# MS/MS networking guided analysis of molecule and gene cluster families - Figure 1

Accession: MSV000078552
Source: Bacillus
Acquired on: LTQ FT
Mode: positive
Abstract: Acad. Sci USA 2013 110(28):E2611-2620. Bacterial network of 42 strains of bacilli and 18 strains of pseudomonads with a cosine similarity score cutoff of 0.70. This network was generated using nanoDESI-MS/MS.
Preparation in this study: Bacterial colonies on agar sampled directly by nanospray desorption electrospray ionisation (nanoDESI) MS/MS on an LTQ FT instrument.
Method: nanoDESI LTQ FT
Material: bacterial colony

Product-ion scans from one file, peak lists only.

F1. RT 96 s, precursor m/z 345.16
**HIGH (> 40 %)** 336.102 335.261 327.202 326.230
**MID (10–40 %)** 338.324 336.887 328.227 288.032 280.221 264.151 257.166 255.212 228.144 197.186 158.181 129.163
**LOW (≤ 10 %)** 285.221 229.175

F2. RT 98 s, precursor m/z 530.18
**HIGH (> 40 %)** 520.125 512.285 511.304 469.349 367.203
**MID (10–40 %)** 520.998 513.303 468.494 416.259 410.220 409.140 408.206 401.261 383.220 366.136 365.208 349.224 347.226

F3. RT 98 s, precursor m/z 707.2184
**HIGH (> 40 %)** 366.179 365.193
**MID (10–40 %)** 692.323 691.354 690.438 367.323
**LOW (≤ 10 %)** 699.605 698.745 689.371 673.322 665.453 664.356 596.448 594.228 579.449 562.356 561.407 546.255

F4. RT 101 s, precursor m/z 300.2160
**HIGH (> 40 %)** 283.194 281.203
**MID (10–40 %)** 285.239 284.162 282.121 277.830 271.159 256.281 255.256 228.219 227.231 211.141 209.176 186.170 171.164 132.107 129.144
**LOW (≤ 10 %)** 229.131

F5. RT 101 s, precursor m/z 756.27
**HIGH (> 40 %)** 738.528 737.432
**MID (10–40 %)** 746.278 739.534 720.412 712.432 711.564 694.587 641.416 640.414 627.428 626.355 618.421 610.293 609.339 608.598 511.360 413.193

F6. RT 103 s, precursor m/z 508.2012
**HIGH (> 40 %)** 499.197 498.161 490.218 489.303 426.346 347.358
**MID (10–40 %)** 500.131 491.336 477.169 471.348 442.394 434.405 417.133 407.231 379.320 346.754 345.286 166.208

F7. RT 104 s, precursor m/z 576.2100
**HIGH (> 40 %)** 566.612 558.369 557.451
**MID (10–40 %)** 567.473 559.311 540.300 539.255 451.817 447.337 429.277 428.319 414.301 396.240
**LOW (≤ 10 %)** 522.451 494.595 460.419 446.532 444.448

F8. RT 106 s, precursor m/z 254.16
**HIGH (> 40 %)** 237.169 195.195 194.215
**LOW (≤ 10 %)** 236.157 235.124 220.165 212.209 207.228 196.179

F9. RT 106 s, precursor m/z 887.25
**HIGH (> 40 %)** 870.430 869.500 868.465 867.426 645.425
**MID (10–40 %)** 877.682 851.516 850.604 843.413 842.539 841.554 772.528 770.442 757.435 741.434 740.355 725.357 544.240

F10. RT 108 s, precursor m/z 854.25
**HIGH (> 40 %)** 836.406 835.430 793.351 691.261
**MID (10–40 %)** 837.421 834.582 810.450 809.405 794.423 792.391 692.393 690.323 673.315 672.241 529.291 528.425 527.448 511.243

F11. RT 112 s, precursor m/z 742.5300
**HIGH (> 40 %)** 725.451 724.481 723.586
**MID (10–40 %)** 726.539 698.396 697.318 627.559 615.414 614.423 613.380 612.391 595.295 594.290 527.365 498.406 497.483 400.149 399.160

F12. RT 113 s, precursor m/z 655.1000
**HIGH (> 40 %)** 637.405 636.488
**MID (10–40 %)** 646.194 645.147 642.223 638.390 635.655 610.364 555.390 540.339 539.367 535.332 527.370 526.374 525.496 523.350 508.425 455.423

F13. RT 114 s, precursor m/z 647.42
**HIGH (> 40 %)** 630.417 629.403 628.426
**MID (10–40 %)** 638.636 637.630 636.702 631.448 613.664 611.389 604.367 602.356 529.332 527.251 515.303 500.211 499.275 482.252 303.973

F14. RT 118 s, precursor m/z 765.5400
**HIGH (> 40 %)** 747.434 746.378
**MID (10–40 %)** 756.200 755.342 749.334 748.415 735.276 729.217 721.341 720.302 705.139 690.553 650.386 649.380 636.455 635.380 618.391 537.480

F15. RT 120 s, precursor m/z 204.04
**HIGH (> 40 %)** 191.936 186.112 183.199
**MID (10–40 %)** 192.848 187.141 185.128 175.006 174.077 159.177 158.144 148.169 143.135 141.050 136.129 116.149
**LOW (≤ 10 %)** 172.131 159.994 84.102

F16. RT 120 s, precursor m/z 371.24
**HIGH (> 40 %)** 254.183
**MID (10–40 %)** 364.093 363.051 362.161 361.241 354.244 353.261 352.285
**LOW (≤ 10 %)** 355.413 350.059 348.059 313.982 313.123 297.357 280.184 240.294 207.868 129.110

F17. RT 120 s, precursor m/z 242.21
**HIGH (> 40 %)** 225.192
**MID (10–40 %)** 226.188 223.109
**LOW (≤ 10 %)** 233.892 232.843 232.084 224.152 198.108 197.152 196.149 195.145 181.130 153.139 129.125

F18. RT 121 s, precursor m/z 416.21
**HIGH (> 40 %)** 407.119 398.168 397.205
**MID (10–40 %)** 407.998 406.224 399.150 304.338
**LOW (≤ 10 %)** 380.397 379.345 372.276 371.205 358.050 356.130 326.241 325.208 302.197 246.090 235.056

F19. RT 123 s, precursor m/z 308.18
**HIGH (> 40 %)** 291.039 290.194 272.205
**MID (10–40 %)** 302.227 289.207 273.291 264.217 263.267 251.161 239.238 235.075 234.181 219.235 218.117 217.237 175.124
**LOW (≤ 10 %)** 261.203 146.187

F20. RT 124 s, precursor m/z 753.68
**HIGH (> 40 %)** 736.464 735.443 734.374
**MID (10–40 %)** 744.852 737.466 717.379 710.367 709.368 708.403 639.319 638.286 626.387 625.391 624.369 607.354 605.626 591.190 567.439

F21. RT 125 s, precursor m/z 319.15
**HIGH (> 40 %)** 301.123 300.152 230.238
**MID (10–40 %)** 312.242 303.270 302.187 282.081 274.181 273.113 272.150 259.148 229.280 228.158 204.163 184.228
**LOW (≤ 10 %)** 261.107 231.243 129.046

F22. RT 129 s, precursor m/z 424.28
**HIGH (> 40 %)** 415.142 414.135 406.188 405.217
**MID (10–40 %)** 416.048 407.181 387.228 380.289 379.290 367.445 365.177 339.329 335.151 334.155 310.260 266.255 237.211
**LOW (≤ 10 %)** 364.300

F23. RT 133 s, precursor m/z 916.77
**HIGH (> 40 %)** 673.523 646.430 645.437
**MID (10–40 %)** 899.452 898.590 674.574 647.469
**LOW (≤ 10 %)** 900.486 897.677 887.071 885.531 873.477 872.431 871.432 843.171 842.054 675.568 661.580

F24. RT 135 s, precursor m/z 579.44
**HIGH (> 40 %)** 562.310 561.335 560.315
**MID (10–40 %)** 569.579 549.472 542.284 536.222 535.210 534.276 519.328 514.393 465.413 463.433 450.232 449.271 447.387 415.245 356.212

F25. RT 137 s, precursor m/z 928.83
**HIGH (> 40 %)** 911.647 910.560 909.473
**MID (10–40 %)** 919.897 918.576 912.589 899.426 897.291 892.444 885.543 884.469 883.665 807.949 800.442 796.680 766.068 705.270 684.113

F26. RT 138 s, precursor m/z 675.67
**HIGH (> 40 %)** 658.277 657.247 656.208
**MID (10–40 %)** 639.390 632.320 631.284 630.403 615.031 561.568 546.309 545.313 543.327 530.261 529.249 528.229 527.198 512.453 453.163

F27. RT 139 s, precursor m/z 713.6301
**HIGH (> 40 %)** 698.399 697.369 696.346
**MID (10–40 %)** 706.223 705.234 699.531 672.441 671.379 670.364 654.444 601.423 600.438 586.326 584.408 583.372 568.251 567.418 527.396

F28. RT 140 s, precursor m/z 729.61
**HIGH (> 40 %)** 711.485 710.374
**MID (10–40 %)** 719.870 712.563 686.524 685.385 684.365 666.430 613.398 609.246 608.275 600.407 599.568 597.180 581.338 543.329 485.354 386.955

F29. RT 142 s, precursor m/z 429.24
**HIGH (> 40 %)** 421.084 420.134 419.164 411.376 410.251 228.191
**MID (10–40 %)** 412.325 384.276 369.225 362.447 348.428 340.183 339.198 338.258 266.065 257.218 214.093 186.194

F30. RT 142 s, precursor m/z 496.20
**HIGH (> 40 %)** 487.002 486.132 478.219 477.221
**MID (10–40 %)** 479.224 451.473 436.043 430.891 421.926 382.041 381.378 376.123 368.222 367.207 364.971 364.074 348.221 334.199

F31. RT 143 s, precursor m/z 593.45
**HIGH (> 40 %)** 576.249 575.262 574.272
**MID (10–40 %)** 583.549 562.153 550.318 549.255 548.282 547.228 534.200 479.296 478.268 464.406 463.372 461.265 446.178 444.966 411.174

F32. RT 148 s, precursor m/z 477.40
**HIGH (> 40 %)** 468.494 459.327 458.333 433.425 387.207
**MID (10–40 %)** 460.309 455.140 420.093 419.206 417.177 412.032 404.042 388.262 365.216 362.382 359.414 357.164 330.189

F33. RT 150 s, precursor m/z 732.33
**HIGH (> 40 %)** 714.351 713.329
**MID (10–40 %)** 722.205 715.412 688.401 687.378 671.226 670.454 617.448 616.451 614.426 612.530 611.342 603.377 600.325 585.387 584.526 569.289

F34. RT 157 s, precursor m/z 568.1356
**HIGH (> 40 %)** 558.029 551.115 550.193 549.268
**MID (10–40 %)** 552.031 523.118 509.131 507.402 494.080 454.279 447.142 439.355 420.061 415.043 407.241 399.182 226.144 225.196

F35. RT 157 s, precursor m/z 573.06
**HIGH (> 40 %)** 556.133 555.266 554.166 529.318 452.091 230.089
**MID (10–40 %)** 562.950 530.109 528.220 513.239 512.194 505.445 482.311 475.075 461.384 441.219 410.292 401.153

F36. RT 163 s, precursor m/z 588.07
**HIGH (> 40 %)** 577.946 570.318 569.329 246.139
**MID (10–40 %)** 579.535 578.738 571.377 528.241 527.323 498.003 473.363 468.149 467.174 459.403 456.383 441.284 426.341 245.230

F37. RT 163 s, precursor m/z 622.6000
**HIGH (> 40 %)** 605.318 604.319 603.315
**MID (10–40 %)** 612.577 606.136 578.271 577.233 562.228 561.180 508.382 506.559 493.307 492.378 490.231 459.259 437.188 431.146 415.246

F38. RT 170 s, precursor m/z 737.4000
**HIGH (> 40 %)** 720.281 719.354 718.361 608.379
**MID (10–40 %)** 727.199 700.354 693.289 692.392 672.992 623.463 622.423 621.282 616.310 607.386 590.291 589.519 551.400 394.264

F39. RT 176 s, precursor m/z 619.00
**HIGH (> 40 %)** 602.037 601.264 600.354
**MID (10–40 %)** 609.555 608.876 607.921 606.477 599.744 583.315 581.864 574.364 560.262 529.370 503.360 490.394 472.319 471.074 415.108

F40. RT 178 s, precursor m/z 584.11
**HIGH (> 40 %)** 566.226 565.237 455.249
**MID (10–40 %)** 575.123 574.212 568.319 567.249 540.433 539.366 512.215 494.147 470.297 468.354 454.236 437.133 436.203 421.338 415.206

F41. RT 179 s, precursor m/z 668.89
**HIGH (> 40 %)** 652.308 651.340 650.431 649.404
**MID (10–40 %)** 639.366 637.491 625.256 623.287 608.299 588.547 554.474 552.329 539.435 538.448 536.176 522.287 521.318 506.283

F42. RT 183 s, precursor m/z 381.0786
**HIGH (> 40 %)** 374.089 372.180 371.230 363.259 362.139 202.199
**MID (10–40 %)** 373.279 347.817 345.156 321.399 315.060 306.913 291.250 290.282 264.127 263.105 262.102 219.218

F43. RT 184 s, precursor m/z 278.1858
**HIGH (> 40 %)** 260.183 259.161
**MID (10–40 %)** 261.238 187.085 186.241
**LOW (≤ 10 %)** 250.250 242.090 235.272 233.090 232.089 231.188 217.206 201.162 189.154 188.127 160.152 148.160 129.144

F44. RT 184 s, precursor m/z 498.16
**HIGH (> 40 %)** 488.077 480.114 479.198
**MID (10–40 %)** 489.926 481.164 463.165 453.200 448.379 440.136 437.149 382.292 378.371 376.912 370.257 369.358 366.323 351.383 335.193

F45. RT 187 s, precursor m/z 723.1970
**HIGH (> 40 %)** 705.300 704.334 381.222
**MID (10–40 %)** 714.192 707.510 706.284 688.494 679.293 678.419 609.462 607.358 605.414 577.337 576.306
**LOW (≤ 10 %)** 650.719 649.610 595.361 593.261

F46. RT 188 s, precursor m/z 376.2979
**HIGH (> 40 %)** 366.314 359.265 358.327 357.251 285.218 258.179 230.127
**MID (10–40 %)** 368.145 367.204 360.190 345.339 315.671 287.204 260.276 246.176 229.273 228.270 118.147

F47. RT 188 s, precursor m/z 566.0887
**HIGH (> 40 %)** 556.254 549.253 548.285 547.348 494.148 446.117
**MID (10–40 %)** 535.164 522.154 520.392 506.043 492.803 450.340 437.284 434.354 420.014 404.080 224.077 223.223

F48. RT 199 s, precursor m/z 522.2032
**HIGH (> 40 %)** 513.098 512.079 504.262 503.332
**MID (10–40 %)** 505.234 491.074 486.291 485.276 477.388 463.518 462.125 437.084 406.065 401.066 393.250 375.223 359.162 179.150

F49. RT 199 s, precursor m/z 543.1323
**HIGH (> 40 %)** 535.015 534.177 533.189 526.177 525.291 524.126 381.252
**MID (10–40 %)** 497.353 470.346 469.170 454.163 429.146 426.403 423.180 412.279 411.300 394.863 373.219

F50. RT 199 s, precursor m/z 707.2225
**HIGH (> 40 %)** 688.442 687.368 686.417 685.563 543.108
**MID (10–40 %)** 694.768 662.287 660.544 645.296 644.580 588.347 575.539 572.296 558.243 557.260 533.372 363.174 362.188

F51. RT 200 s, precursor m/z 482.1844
**HIGH (> 40 %)** 472.533 471.806 465.220 464.295 463.292 140.143
**MID (10–40 %)** 474.119 473.477 471.084 466.339 438.244 437.299 423.338 366.128 362.312 350.159 319.084 230.092

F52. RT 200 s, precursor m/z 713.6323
**HIGH (> 40 %)** 696.398 695.361 694.328 527.289
**MID (10–40 %)** 704.329 703.299 669.505 668.400 666.482 597.439 592.116 585.341 584.284 581.316 567.385 566.160 565.328 543.289

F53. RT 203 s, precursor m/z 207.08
**HIGH (> 40 %)** 198.213 190.173 189.181 188.208 162.827 162.050 122.880
**MID (10–40 %)** 178.231 147.083 144.101 137.136 119.124 118.153
**LOW (≤ 10 %)** 196.971 184.234 180.161 177.123 147.954

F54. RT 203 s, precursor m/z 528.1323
**HIGH (> 40 %)** 509.230 467.182 365.136 347.207
**MID (10–40 %)** 510.243 468.279 408.138 407.110 366.168 348.197
**LOW (≤ 10 %)** 519.687 518.620 511.221 469.275 437.122 381.245 355.686 305.205

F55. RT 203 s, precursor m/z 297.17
**HIGH (> 40 %)** 287.979 280.188 279.190 278.192 237.140 208.181
**MID (10–40 %)** 290.734 288.893 287.089 281.279 253.061 251.266 226.212 225.228 223.077 168.076 162.154 156.059

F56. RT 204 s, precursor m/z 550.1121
**HIGH (> 40 %)** 208.124
**MID (10–40 %)** 532.247 531.292 490.066 430.051 207.064
**LOW (≤ 10 %)** 541.483 540.600 539.790 533.079 530.471 505.409 489.309 460.278 459.475 436.333 433.425 421.278

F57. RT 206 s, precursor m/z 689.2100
**HIGH (> 40 %)** 629.295 527.269 509.258
**MID (10–40 %)** 671.372 670.529 630.316 569.192 528.281 467.220 365.184 347.224
**LOW (≤ 10 %)** 679.594 672.321 669.507 628.681 599.400 516.575 510.227

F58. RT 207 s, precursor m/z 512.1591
**HIGH (> 40 %)** 452.109 392.145
**MID (10–40 %)** 503.153 502.279 494.178 493.212 451.064 391.152 374.228 365.189
**LOW (≤ 10 %)** 503.851 495.193 468.407 421.258 397.209 396.293 382.381 366.268

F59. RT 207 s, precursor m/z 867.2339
**HIGH (> 40 %)** 850.455 849.379 848.277 808.279 807.343 705.086
**MID (10–40 %)** 857.010 851.393 847.087 823.633 822.503 821.416 806.526 747.174 737.487 720.122 706.289 687.283

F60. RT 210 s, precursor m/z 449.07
**HIGH (> 40 %)** 441.424 438.789 403.052 381.124 222.984
**MID (10–40 %)** 442.914 440.050 436.839 434.264 432.273 431.217 430.232 365.088
**LOW (≤ 10 %)** 435.202 402.441 342.692 317.353 250.149
